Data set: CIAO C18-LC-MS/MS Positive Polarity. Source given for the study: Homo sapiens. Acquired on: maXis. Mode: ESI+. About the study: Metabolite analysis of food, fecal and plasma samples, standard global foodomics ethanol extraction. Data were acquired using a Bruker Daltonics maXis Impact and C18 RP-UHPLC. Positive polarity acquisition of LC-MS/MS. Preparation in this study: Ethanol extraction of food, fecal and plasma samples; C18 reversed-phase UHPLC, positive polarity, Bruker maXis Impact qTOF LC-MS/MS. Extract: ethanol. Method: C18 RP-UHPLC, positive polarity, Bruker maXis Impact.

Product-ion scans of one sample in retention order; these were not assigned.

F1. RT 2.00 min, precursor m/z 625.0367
622.029 : 100; 623.032 : 18; 540.006 : 13; 477.989 : 4; 558.016 : 4; 393.971 : 3; 455.987 : 2; 475.994 : 2; 413.977 : 2; 415.973 : 2; 541.010 : 2; 331.954 : 1

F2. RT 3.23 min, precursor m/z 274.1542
130.063 : 100; 274.154 : 67; 157.075 : 10; 84.079 : 10; 257.126 : 9; 131.065 : 7; 101.058 : 7; 123.080 : 7; 174.102 : 7; 100.073 : 5; 111.078 : 5; 216.094 : 5; 157.015 : 5; 132.079 : 4

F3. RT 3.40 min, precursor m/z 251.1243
177.023 : 100; 236.037 : 59; 190.031 : 36; 149.004 : 28; 176.014 : 15; 121.010 : 10; 194.025 : 9; 166.031 : 8; 192.046 : 8; 133.100 : 7; 195.094 : 7; 121.098 : 7; 139.007 : 7; 109.061 : 6

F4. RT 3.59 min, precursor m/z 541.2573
461.301 : 100; 415.295 : 37; 84.080 : 32; 462.304 : 24; 416.296 : 16; 541.256 : 14; 332.224 : 11; 267.117 : 10; 397.283 : 6; 295.113 : 6; 495.249 : 6; 269.134 : 6; 463.308 : 6; 443.289 : 5

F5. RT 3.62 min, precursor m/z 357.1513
149.069 : 100; 212.036 : 79; 327.120 : 25; 150.053 : 22; 180.034 : 19; 180.010 : 13; 181.071 : 10; 122.059 : 8; 134.047 : 7; 180.066 : 7; 163.061 : 6; 198.021 : 6; 135.068 : 6; 213.038 : 5

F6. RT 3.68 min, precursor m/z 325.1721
164.070 : 100; 136.075 : 36; 182.081 : 10; 165.072 : 6; 323.144 : 6; 137.078 : 4; 124.075 : 3; 126.091 : 3; 122.057 : 2; 265.102 : 2; 83.084 : 2; 181.080 : 2; 265.083 : 2; 169.017 : 2

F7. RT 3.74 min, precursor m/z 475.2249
475.226 : 100; 265.104 : 4; 209.076 : 3; 429.233 : 2; 279.122 : 2; 181.082 : 2; 221.061 : 2; 430.233 : 2; 123.043 : 2; 267.077 : 2; 411.200 : 2; 169.019 : 2; 291.157 : 1

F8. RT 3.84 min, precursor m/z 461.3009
461.300 : 100; 415.295 : 45; 332.222 : 29; 84.080 : 27; 397.284 : 14; 416.298 : 14; 333.225 : 8; 398.282 : 6; 346.236 : 4; 459.285 : 3; 443.288 : 3; 444.299 : 3; 130.083 : 3; 417.297 : 2

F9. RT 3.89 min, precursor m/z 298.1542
298.154 : 100; 268.108 : 64; 283.131 : 52; 282.123 : 32; 240.112 : 14; 267.103 : 10; 150.090 : 8; 266.127 : 8; 284.135 : 8; 147.053 : 7; 269.109 : 7; 239.107 : 6; 254.127 : 5; 230.092 : 5

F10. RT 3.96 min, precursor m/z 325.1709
164.069 : 100; 136.074 : 48; 182.080 : 17; 165.072 : 7; 323.147 : 4; 137.080 : 4; 83.085 : 3; 193.084 : 2; 183.087 : 2; 166.080 : 2; 123.077 : 2; 107.085 : 2; 95.085 : 2; 121.062 : 1

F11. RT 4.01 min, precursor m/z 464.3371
446.328 : 100; 447.329 : 40; 271.204 : 12; 128.070 : 9; 448.334 : 6; 156.100 : 5; 279.119 : 5; 289.213 : 4; 464.338 : 4; 444.311 : 3; 462.297 : 3; 323.139 : 3; 147.119 : 2; 295.150 : 2

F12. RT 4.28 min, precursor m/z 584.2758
303.096 : 100; 267.075 : 68; 285.086 : 27; 304.099 : 25; 84.079 : 24; 386.169 : 13; 558.021 : 10; 239.081 : 9; 195.115 : 8; 268.077 : 8; 209.079 : 7; 223.093 : 6; 323.146 : 6; 286.094 : 6

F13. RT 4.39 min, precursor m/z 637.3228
344.172 : 100; 637.322 : 56; 343.165 : 34; 345.177 : 26; 469.260 : 16; 512.239 : 14; 470.264 : 10; 333.061 : 8; 209.077 : 6; 325.164 : 5; 329.150 : 4; 123.041 : 4; 311.081 : 4; 323.150 : 3

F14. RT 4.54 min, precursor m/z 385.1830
301.117 : 100; 383.271 : 42; 251.078 : 21; 257.128 : 20; 209.078 : 17; 123.079 : 17; 123.041 : 14; 181.085 : 13; 255.120 : 13; 183.062 : 12; 165.051 : 11; 302.122 : 10; 383.198 : 10; 95.083 : 9

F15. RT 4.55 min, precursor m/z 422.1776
207.091 : 100; 422.176 : 62; 167.049 : 22; 208.094 : 20; 151.055 : 19; 180.079 : 13; 206.083 : 12; 235.095 : 10; 139.052 : 5; 190.064 : 5; 123.059 : 4; 178.074 : 4; 168.052 : 4; 205.077 : 3

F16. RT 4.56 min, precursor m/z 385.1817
301.118 : 100; 251.081 : 23; 257.129 : 23; 225.100 : 16; 302.120 : 10; 383.273 : 6; 269.091 : 5; 223.082 : 4; 123.040 : 3; 255.119 : 3; 139.072 : 3; 257.079 : 2; 210.092 : 2; 175.026 : 2

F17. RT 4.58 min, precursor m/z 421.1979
295.143 : 100; 207.091 : 48; 296.146 : 25; 208.094 : 8; 180.080 : 6; 206.084 : 5; 167.048 : 4; 235.122 : 4; 235.098 : 4; 151.053 : 4; 297.150 : 3; 236.128 : 3; 190.064 : 3; 83.086 : 2

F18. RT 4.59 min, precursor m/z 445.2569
430.331 : 100; 273.221 : 30; 426.301 : 19; 428.316 : 14; 161.129 : 14; 431.333 : 12; 165.052 : 10; 197.080 : 9; 271.113 : 8; 137.056 : 7; 223.090 : 7; 255.210 : 7; 123.042 : 7; 123.077 : 6

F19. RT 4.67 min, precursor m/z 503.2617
503.262 : 100; 209.078 : 19; 123.040 : 12; 197.077 : 10; 357.147 : 10; 341.163 : 10; 255.118 : 10; 345.141 : 10; 180.101 : 9; 383.130 : 9; 378.029 : 9; 181.085 : 9; 225.072 : 8; 301.085 : 8

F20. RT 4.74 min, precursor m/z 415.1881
343.127 : 100; 299.138 : 80; 225.103 : 46; 209.076 : 24; 344.134 : 20; 255.116 : 18; 181.083 : 14; 267.117 : 14; 300.138 : 13; 197.077 : 13; 123.081 : 12; 415.191 : 11; 283.116 : 9; 123.041 : 9

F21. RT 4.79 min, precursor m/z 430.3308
430.332 : 100; 128.069 : 30; 161.131 : 7; 273.223 : 6; 100.073 : 3; 156.100 : 3; 123.040 : 3; 428.315 : 3; 181.082 : 2; 147.115 : 2; 135.076 : 2; 97.063 : 2; 95.083 : 2; 189.162 : 2

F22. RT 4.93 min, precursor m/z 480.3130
382.346 : 100; 480.314 : 50; 383.350 : 32; 400.358 : 30; 401.362 : 8; 380.331 : 7; 384.354 : 5; 359.157 : 4; 459.371 : 2; 402.360 : 2; 381.334 : 2; 331.166 : 1; 197.077 : 1; 181.082 : 1

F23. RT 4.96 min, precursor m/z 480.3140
382.346 : 100; 480.313 : 60; 383.350 : 31; 400.359 : 23; 380.334 : 16; 401.360 : 7; 184.073 : 7; 459.369 : 5; 358.148 : 4; 381.334 : 4; 384.354 : 4; 209.074 : 4; 237.105 : 3; 235.094 : 3

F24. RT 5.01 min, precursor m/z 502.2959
382.347 : 100; 502.296 : 50; 383.349 : 34; 345.145 : 12; 384.352 : 6; 137.057 : 2; 209.078 : 2; 123.040 : 2; 197.075 : 2; 346.144 : 2; 255.120 : 1; 363.150 : 1; 271.112 : 1; 139.006 : 1

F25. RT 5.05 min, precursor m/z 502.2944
382.346 : 100; 345.145 : 63; 502.294 : 59; 383.349 : 37; 346.145 : 15; 123.080 : 15; 137.059 : 15; 181.082 : 14; 123.040 : 14; 197.073 : 12; 237.110 : 12; 223.094 : 11; 255.117 : 9; 157.015 : 7

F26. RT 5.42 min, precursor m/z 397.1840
209.076 : 100; 223.089 : 39; 197.078 : 33; 93.070 : 30; 123.076 : 30; 123.042 : 29; 267.126 : 27; 111.081 : 26; 137.058 : 24; 157.015 : 24; 175.111 : 23; 395.161 : 21; 195.097 : 21; 239.087 : 20

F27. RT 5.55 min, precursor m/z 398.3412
398.341 : 100; 98.095 : 1

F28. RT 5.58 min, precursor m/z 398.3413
398.341 : 100; 98.094 : 1; 207.097 : 1

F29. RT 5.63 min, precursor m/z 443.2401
208.094 : 100; 207.090 : 84; 181.083 : 47; 191.067 : 37; 180.080 : 33; 209.096 : 24; 192.072 : 22; 206.082 : 20; 190.064 : 19; 236.100 : 19; 179.079 : 17; 193.071 : 15; 235.097 : 12; 178.076 : 11

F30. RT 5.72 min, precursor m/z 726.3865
726.387 : 100; 601.299 : 54; 541.283 : 34; 123.040 : 29; 209.079 : 28; 599.288 : 25; 666.371 : 23; 583.288 : 22; 416.196 : 22; 311.145 : 18; 137.055 : 16; 207.094 : 16; 476.216 : 15; 542.293 : 15

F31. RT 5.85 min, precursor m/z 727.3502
180.101 : 100; 207.090 : 32; 423.168 : 18; 377.152 : 15; 181.103 : 13; 405.157 : 12; 192.080 : 9; 235.097 : 7; 424.170 : 7; 208.094 : 6; 425.166 : 5; 379.149 : 4; 181.081 : 4; 209.078 : 4

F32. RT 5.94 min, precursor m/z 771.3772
224.128 : 100; 349.209 : 24; 123.039 : 23; 137.056 : 22; 181.080 : 20; 267.118 : 16; 113.059 : 15; 423.171 : 15; 769.371 : 15; 197.076 : 14; 207.091 : 14; 209.080 : 13; 311.144 : 13; 211.092 : 13

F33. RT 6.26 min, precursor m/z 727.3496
180.100 : 100; 207.090 : 50; 405.158 : 39; 377.152 : 22; 407.156 : 17; 423.169 : 16; 181.104 : 12; 406.160 : 11; 437.194 : 11; 341.171 : 8; 209.078 : 7; 379.153 : 7; 123.040 : 7; 235.098 : 7

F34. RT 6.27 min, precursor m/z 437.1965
437.192 : 100; 207.090 : 14; 237.111 : 9; 123.078 : 9; 235.131 : 9; 251.125 : 8; 123.043 : 7; 209.078 : 7; 101.058 : 7; 161.131 : 7; 235.092 : 7; 177.088 : 7; 249.109 : 7; 277.144 : 6

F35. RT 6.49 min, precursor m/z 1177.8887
357.279 : 100; 358.281 : 20; 375.289 : 17; 785.592 : 11; 786.599 : 7; 339.267 : 7; 376.291 : 5; 359.282 : 5; 787.601 : 2; 355.259 : 2; 393.300 : 2; 373.275 : 2; 768.586 : 2; 783.575 : 1

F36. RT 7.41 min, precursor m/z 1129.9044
359.294 : 100; 360.297 : 24; 341.283 : 14; 323.274 : 5; 342.286 : 4; 361.300 : 4; 195.137 : 3; 149.131 : 3; 249.185 : 3; 263.200 : 3; 177.163 : 3; 169.121 : 3; 209.152 : 2; 223.169 : 2

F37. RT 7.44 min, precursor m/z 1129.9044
359.294 : 100; 360.297 : 27; 341.283 : 16; 245.227 : 6; 263.201 : 5; 361.302 : 5; 323.271 : 5; 342.287 : 4; 123.078 : 4; 249.186 : 4; 177.163 : 3; 163.148 : 3; 622.027 : 3; 195.139 : 3

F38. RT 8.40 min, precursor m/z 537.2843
537.286 : 100; 509.291 : 38; 510.296 : 14; 437.267 : 8; 522.265 : 5; 123.042 : 4; 449.233 : 4; 137.057 : 4; 193.082 : 3; 295.113 : 3; 221.112 : 3; 363.174 : 3; 307.112 : 3; 223.091 : 3

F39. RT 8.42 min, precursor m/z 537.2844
537.286 : 100; 509.292 : 33; 510.293 : 10; 437.267 : 8; 123.040 : 6; 522.267 : 4; 508.246 : 4; 181.083 : 4; 209.075 : 4; 237.110 : 4; 535.273 : 3; 363.175 : 3; 123.080 : 3; 97.065 : 3

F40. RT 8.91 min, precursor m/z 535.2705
535.271 : 100; 507.278 : 13; 435.253 : 9; 509.289 : 8; 123.041 : 8; 447.215 : 7; 123.079 : 4; 437.266 : 4; 508.245 : 4; 255.118 : 3; 508.278 : 3; 449.232 : 3; 533.415 : 3; 510.298 : 3

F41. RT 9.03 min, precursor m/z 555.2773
123.041 : 100; 181.082 : 58; 255.120 : 48; 237.110 : 37; 197.075 : 35; 329.155 : 32; 235.131 : 31; 313.162 : 31; 195.098 : 30; 137.056 : 29; 295.118 : 28; 209.078 : 27; 311.146 : 26; 123.080 : 26

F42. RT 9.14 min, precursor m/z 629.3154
329.157 : 100; 181.083 : 77; 123.040 : 75; 137.056 : 64; 197.078 : 61; 209.077 : 60; 255.120 : 56; 195.099 : 49; 237.109 : 41; 183.061 : 40; 223.093 : 34; 323.146 : 34; 341.153 : 34; 313.161 : 33

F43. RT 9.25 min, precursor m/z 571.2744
123.041 : 100; 181.083 : 70; 329.156 : 50; 255.119 : 49; 209.078 : 43; 195.100 : 42; 237.107 : 40; 123.078 : 34; 197.077 : 34; 313.162 : 34; 251.125 : 31; 267.120 : 31; 97.063 : 29; 193.082 : 27

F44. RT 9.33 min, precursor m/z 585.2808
299.138 : 100; 300.141 : 21; 209.076 : 10; 329.157 : 10; 197.077 : 10; 181.082 : 9; 123.040 : 9; 123.079 : 7; 223.093 : 6; 255.118 : 6; 313.161 : 6; 323.145 : 6; 341.158 : 6; 558.017 : 6

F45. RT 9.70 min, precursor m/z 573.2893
329.157 : 100; 123.039 : 62; 181.083 : 57; 571.470 : 54; 197.078 : 52; 255.120 : 48; 137.056 : 43; 195.098 : 42; 313.162 : 38; 237.108 : 35; 209.078 : 30; 211.092 : 27; 123.078 : 26; 223.094 : 24

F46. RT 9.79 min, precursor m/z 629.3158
123.040 : 100; 329.157 : 95; 255.119 : 50; 137.058 : 45; 181.082 : 42; 197.077 : 42; 237.108 : 41; 209.078 : 40; 313.159 : 37; 325.160 : 37; 267.119 : 35; 195.098 : 34; 123.079 : 34; 341.158 : 34

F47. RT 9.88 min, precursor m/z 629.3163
329.156 : 100; 123.040 : 83; 197.078 : 64; 255.120 : 61; 313.163 : 61; 237.109 : 58; 137.056 : 58; 209.077 : 54; 341.156 : 47; 183.063 : 43; 181.081 : 42; 325.162 : 42; 223.094 : 39; 323.145 : 37

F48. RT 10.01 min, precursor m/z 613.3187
123.040 : 100; 329.156 : 84; 181.083 : 64; 123.079 : 56; 137.055 : 56; 209.076 : 54; 255.119 : 50; 313.161 : 46; 197.076 : 46; 237.106 : 43; 369.187 : 39; 325.161 : 38; 311.148 : 36; 295.153 : 34

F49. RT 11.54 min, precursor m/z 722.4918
607.392 : 100; 551.330 : 95; 495.266 : 89; 663.454 : 70; 552.332 : 41; 608.394 : 37; 664.457 : 29; 496.269 : 26; 685.436 : 19; 439.202 : 15; 665.461 : 8; 553.334 : 7; 609.395 : 7; 123.080 : 5

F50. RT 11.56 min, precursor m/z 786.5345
124.086 : 100; 607.391 : 38; 551.329 : 35; 495.266 : 31; 663.454 : 28; 664.460 : 14; 608.396 : 13; 552.333 : 12; 496.269 : 10; 125.088 : 8; 123.079 : 4; 255.117 : 4; 439.205 : 4; 665.459 : 4

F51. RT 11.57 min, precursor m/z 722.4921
551.329 : 100; 607.391 : 87; 495.266 : 81; 663.454 : 58; 552.332 : 38; 608.395 : 36; 664.456 : 24; 496.268 : 21; 685.437 : 19; 439.201 : 16; 609.399 : 9; 497.274 : 7; 553.338 : 6; 665.460 : 6

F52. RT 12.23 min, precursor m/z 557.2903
123.041 : 100; 255.119 : 63; 195.098 : 60; 181.083 : 58; 197.078 : 44; 313.161 : 40; 137.057 : 40; 237.111 : 36; 557.293 : 35; 124.085 : 34; 183.061 : 32; 295.151 : 32; 235.129 : 31; 223.092 : 31

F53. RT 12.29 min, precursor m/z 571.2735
329.155 : 100; 123.040 : 95; 181.083 : 64; 197.077 : 60; 255.119 : 58; 313.161 : 57; 137.055 : 55; 267.118 : 46; 195.098 : 44; 223.092 : 40; 183.062 : 39; 209.076 : 36; 211.092 : 36; 237.109 : 36

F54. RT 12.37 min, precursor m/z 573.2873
329.156 : 100; 255.119 : 74; 123.040 : 66; 181.084 : 51; 197.076 : 46; 195.098 : 43; 209.074 : 38; 137.056 : 37; 183.060 : 30; 211.093 : 25; 295.151 : 25; 571.501 : 24; 571.297 : 23; 267.117 : 23

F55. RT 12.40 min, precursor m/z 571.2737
329.157 : 100; 123.040 : 92; 197.078 : 76; 181.082 : 72; 255.121 : 63; 209.078 : 57; 195.097 : 51; 237.110 : 48; 137.056 : 41; 223.094 : 40; 313.163 : 39; 179.068 : 38; 267.120 : 34; 569.291 : 34

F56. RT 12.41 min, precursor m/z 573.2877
329.157 : 100; 123.040 : 90; 197.078 : 45; 255.119 : 44; 181.083 : 41; 137.056 : 36; 195.097 : 34; 223.095 : 32; 209.076 : 32; 313.163 : 31; 211.093 : 25; 573.287 : 25; 183.061 : 24; 237.111 : 22

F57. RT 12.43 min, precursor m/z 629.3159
329.157 : 100; 123.041 : 59; 313.162 : 44; 137.056 : 43; 181.082 : 41; 209.076 : 38; 341.157 : 38; 255.120 : 36; 197.078 : 35; 195.099 : 30; 325.163 : 23; 323.147 : 23; 183.062 : 20; 253.139 : 19

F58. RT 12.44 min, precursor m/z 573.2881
329.156 : 100; 255.118 : 82; 123.040 : 78; 195.098 : 49; 197.076 : 47; 137.055 : 45; 181.083 : 41; 313.165 : 40; 209.077 : 40; 211.094 : 39; 223.091 : 35; 183.062 : 31; 221.114 : 30; 237.108 : 30

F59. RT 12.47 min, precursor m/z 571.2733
329.154 : 100; 123.040 : 97; 255.120 : 66; 137.056 : 61; 181.082 : 60; 313.162 : 57; 197.078 : 55; 195.097 : 50; 237.108 : 38; 283.115 : 34; 209.079 : 34; 325.162 : 31; 183.061 : 31; 179.067 : 29

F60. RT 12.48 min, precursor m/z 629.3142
329.155 : 100; 255.120 : 63; 123.041 : 61; 137.056 : 56; 197.078 : 53; 313.158 : 47; 209.077 : 42; 181.082 : 36; 183.062 : 33; 341.155 : 33; 323.146 : 30; 195.097 : 29; 223.094 : 27; 267.119 : 27

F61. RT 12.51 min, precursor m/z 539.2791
123.040 : 100; 181.081 : 76; 237.110 : 63; 209.078 : 58; 235.130 : 53; 223.094 : 52; 295.151 : 41; 279.119 : 37; 282.283 : 36; 177.088 : 33; 193.081 : 33; 537.262 : 31; 253.142 : 30; 195.097 : 30

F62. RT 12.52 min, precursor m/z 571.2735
329.157 : 100; 181.081 : 86; 123.040 : 78; 209.077 : 69; 255.119 : 69; 195.097 : 66; 197.077 : 64; 313.163 : 54; 237.108 : 53; 183.063 : 48; 223.092 : 42; 193.083 : 40; 137.056 : 40; 311.145 : 38

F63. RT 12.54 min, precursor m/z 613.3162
329.157 : 100; 123.040 : 78; 181.082 : 65; 209.078 : 52; 313.161 : 47; 255.121 : 46; 237.108 : 44; 341.157 : 43; 137.055 : 42; 195.099 : 40; 183.061 : 38; 197.076 : 37; 311.144 : 34; 253.103 : 31

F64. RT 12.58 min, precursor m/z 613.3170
329.158 : 100; 123.040 : 81; 181.083 : 65; 209.078 : 59; 255.120 : 57; 313.161 : 51; 237.108 : 42; 341.158 : 42; 195.097 : 42; 311.144 : 38; 223.093 : 36; 197.077 : 35; 183.061 : 34; 193.083 : 32

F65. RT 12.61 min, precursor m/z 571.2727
329.157 : 100; 123.041 : 91; 181.083 : 80; 255.118 : 75; 197.078 : 60; 209.075 : 53; 137.056 : 52; 195.098 : 48; 237.109 : 47; 223.092 : 46; 325.164 : 43; 267.120 : 38; 311.146 : 35; 183.061 : 34

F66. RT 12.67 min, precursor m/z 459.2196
255.119 : 100; 123.040 : 92; 183.062 : 62; 181.083 : 61; 197.078 : 49; 269.134 : 42; 137.056 : 39; 195.098 : 38; 329.156 : 32; 209.078 : 28; 457.332 : 27; 165.050 : 26; 179.065 : 26; 267.119 : 25

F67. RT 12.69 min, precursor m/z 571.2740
329.157 : 100; 123.041 : 84; 181.083 : 82; 255.121 : 70; 197.077 : 68; 209.077 : 58; 137.056 : 50; 195.098 : 45; 237.107 : 40; 313.160 : 36; 253.103 : 34; 223.094 : 32; 267.122 : 32; 183.063 : 29

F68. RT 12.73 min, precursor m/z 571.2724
123.040 : 100; 329.158 : 96; 181.084 : 80; 255.120 : 74; 209.078 : 63; 197.078 : 61; 137.056 : 54; 237.109 : 51; 183.061 : 49; 311.148 : 42; 195.098 : 40; 313.158 : 39; 267.118 : 32; 223.094 : 31

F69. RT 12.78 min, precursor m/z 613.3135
329.156 : 100; 123.039 : 89; 313.160 : 77; 341.156 : 66; 197.078 : 61; 181.083 : 58; 237.110 : 50; 255.121 : 48; 295.151 : 48; 209.077 : 46; 195.097 : 43; 309.129 : 42; 311.145 : 41; 309.165 : 36

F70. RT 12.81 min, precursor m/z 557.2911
123.040 : 100; 181.082 : 70; 195.098 : 51; 197.079 : 47; 137.056 : 46; 237.109 : 44; 313.161 : 39; 295.149 : 39; 255.119 : 39; 209.077 : 35; 329.157 : 35; 311.145 : 34; 557.293 : 33; 283.115 : 32

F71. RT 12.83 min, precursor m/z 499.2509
123.040 : 100; 255.120 : 71; 181.083 : 69; 209.078 : 49; 237.108 : 47; 195.098 : 47; 197.077 : 45; 223.093 : 43; 137.056 : 39; 235.131 : 39; 295.151 : 35; 193.082 : 35; 253.104 : 35; 177.088 : 34

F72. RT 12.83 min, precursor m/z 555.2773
123.041 : 100; 181.083 : 54; 195.097 : 53; 197.076 : 51; 235.130 : 51; 223.095 : 51; 251.127 : 51; 237.108 : 50; 255.119 : 47; 295.149 : 46; 137.056 : 45; 179.068 : 42; 293.136 : 37; 313.161 : 35

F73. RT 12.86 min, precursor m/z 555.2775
123.041 : 100; 181.083 : 73; 237.109 : 60; 313.162 : 55; 255.121 : 53; 197.077 : 50; 223.094 : 49; 251.125 : 45; 195.098 : 44; 555.277 : 41; 209.077 : 40; 267.119 : 40; 295.149 : 40; 295.113 : 39

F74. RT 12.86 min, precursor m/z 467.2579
123.041 : 100; 223.093 : 69; 209.078 : 64; 465.242 : 56; 237.110 : 43; 221.115 : 41; 193.082 : 37; 181.082 : 36; 195.099 : 36; 235.131 : 34; 277.139 : 28; 251.124 : 27; 267.118 : 25; 295.149 : 24

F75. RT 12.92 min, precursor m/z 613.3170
329.158 : 100; 123.040 : 74; 313.160 : 57; 255.119 : 54; 295.150 : 50; 209.076 : 50; 137.056 : 50; 197.078 : 43; 253.103 : 41; 341.157 : 40; 181.082 : 38; 195.098 : 38; 237.109 : 34; 193.083 : 32

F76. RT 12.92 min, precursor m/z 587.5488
587.549 : 100; 329.156 : 22; 123.040 : 19; 197.078 : 12; 181.082 : 12; 209.077 : 11; 137.056 : 11; 255.119 : 11; 183.062 : 9; 313.162 : 9; 341.158 : 9; 237.109 : 7; 193.084 : 7; 251.124 : 7

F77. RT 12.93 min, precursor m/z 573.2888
329.157 : 100; 123.040 : 87; 181.082 : 84; 255.119 : 70; 197.078 : 63; 137.055 : 52; 313.161 : 49; 195.098 : 44; 183.061 : 39; 209.077 : 39; 573.289 : 33; 237.110 : 29; 281.135 : 29; 311.145 : 29

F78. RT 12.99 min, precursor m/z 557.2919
123.041 : 100; 181.083 : 82; 255.121 : 54; 137.057 : 53; 223.094 : 52; 195.098 : 52; 237.110 : 50; 313.162 : 50; 197.078 : 44; 209.078 : 40; 267.120 : 38; 555.273 : 36; 183.063 : 34; 253.102 : 33

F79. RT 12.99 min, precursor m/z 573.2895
329.157 : 100; 181.082 : 90; 123.041 : 81; 197.079 : 79; 255.120 : 66; 313.162 : 62; 137.056 : 48; 237.109 : 37; 211.092 : 36; 223.093 : 35; 209.077 : 31; 193.081 : 31; 183.062 : 30; 311.145 : 29

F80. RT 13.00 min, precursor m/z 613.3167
329.157 : 100; 255.120 : 74; 123.040 : 73; 181.083 : 65; 197.076 : 58; 313.160 : 54; 311.145 : 53; 137.056 : 53; 209.078 : 52; 237.108 : 52; 341.156 : 47; 195.097 : 44; 295.150 : 38; 193.083 : 35

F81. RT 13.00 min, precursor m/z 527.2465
123.040 : 100; 209.078 : 94; 181.082 : 88; 223.092 : 53; 267.121 : 51; 197.078 : 51; 237.111 : 49; 195.099 : 48; 255.119 : 45; 525.267 : 43; 525.302 : 36; 251.125 : 36; 283.115 : 36; 137.056 : 32

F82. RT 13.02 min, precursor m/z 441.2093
123.040 : 100; 237.109 : 54; 181.083 : 47; 223.094 : 44; 209.076 : 43; 255.120 : 41; 193.083 : 39; 195.097 : 35; 183.062 : 35; 177.088 : 34; 197.078 : 34; 137.057 : 31; 251.125 : 30; 439.227 : 27

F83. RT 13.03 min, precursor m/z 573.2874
329.157 : 100; 181.082 : 77; 123.040 : 77; 255.119 : 68; 137.055 : 53; 197.078 : 48; 195.098 : 41; 183.061 : 36; 313.161 : 32; 237.107 : 31; 223.093 : 30; 267.121 : 29; 209.078 : 27; 269.138 : 26

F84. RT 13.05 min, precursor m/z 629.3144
329.158 : 100; 123.041 : 54; 255.120 : 46; 181.083 : 41; 313.163 : 38; 137.056 : 37; 197.077 : 35; 341.155 : 34; 237.109 : 31; 209.078 : 29; 183.062 : 29; 193.084 : 24; 325.162 : 22; 251.124 : 21

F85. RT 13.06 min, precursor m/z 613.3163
329.155 : 100; 313.161 : 73; 123.042 : 68; 209.077 : 59; 255.121 : 54; 197.079 : 50; 341.155 : 48; 181.082 : 44; 311.145 : 43; 237.109 : 42; 137.056 : 39; 295.151 : 39; 193.083 : 35; 253.102 : 35

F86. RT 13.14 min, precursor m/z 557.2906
181.083 : 100; 123.040 : 89; 195.098 : 53; 209.077 : 49; 223.094 : 48; 313.162 : 48; 197.078 : 36; 557.292 : 34; 295.152 : 33; 137.055 : 33; 555.306 : 32; 237.109 : 31; 179.067 : 29; 255.119 : 29
